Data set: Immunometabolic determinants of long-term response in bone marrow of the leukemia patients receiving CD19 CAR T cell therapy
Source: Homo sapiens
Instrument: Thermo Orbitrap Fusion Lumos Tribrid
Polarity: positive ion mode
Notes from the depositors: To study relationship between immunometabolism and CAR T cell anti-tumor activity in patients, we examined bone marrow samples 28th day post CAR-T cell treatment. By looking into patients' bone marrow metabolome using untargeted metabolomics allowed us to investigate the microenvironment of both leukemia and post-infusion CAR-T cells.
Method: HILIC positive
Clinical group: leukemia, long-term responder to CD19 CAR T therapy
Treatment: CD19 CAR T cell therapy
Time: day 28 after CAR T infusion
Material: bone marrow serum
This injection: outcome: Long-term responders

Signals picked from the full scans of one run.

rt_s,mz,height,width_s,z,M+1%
348,148.1141,1.8e5,3,-,-
349,190.0499,8.0e5,2,-,-
349,304.0565,4.7e5,5,-,-
349,88.0757,3.8e5,16,-,-
349,377.1455,2.8e5,2,-,-
349,560.1148,2.8e5,3,-,-
350,272.1856,2.5e5,4,-,-
350,178.2882,4.3e5,2,-,-
350,200.9966,3.9e5,20,-,-
350,157.9746,2.7e5,23,-,-
350,220.1081,2.0e5,21,-,-
351,140.0019,1.3e6,8,-,-
351,199.0012,9.0e5,24,-,-
351,181.0285,7.9e5,20,-,-
351,347.1677,3.6e5,2,-,-
351,391.1938,2.3e5,2,-,-
351,388.3056,2.2e5,3,-,-
351,468.2621,2.1e5,3,-,-
351,200.0230,1.8e5,15,-,-
351,120.0807,7.4e5,5,-,-
351,248.1700,5.9e5,8,-,-
351,393.0564,4.1e5,2,-,-
351,386.2384,3.6e5,4,-,-
351,342.2121,2.3e5,6,-,-
352,124.0869,1.5e6,3,1,7
352,111.0552,1.2e6,8,1,6
352,129.1022,8.6e5,3,-,-
352,86.0964,6.8e5,4,-,-
352,430.2648,2.9e5,4,-,-
352,303.1416,2.7e5,3,-,-
352,180.1020,2.6e5,4,-,-
352,444.3796,2.2e5,4,-,-
352,530.2956,2.2e5,2,-,-
352,152.0473,2.1e5,5,-,-
352,137.1073,2.1e5,5,-,-
352,474.2902,2.1e5,4,-,-
352,170.9698,1.9e5,6,-,-
352,81.0447,4.5e5,9,-,-
352,106.0861,3.2e5,10,-,-
352,156.9840,2.3e5,4,-,-
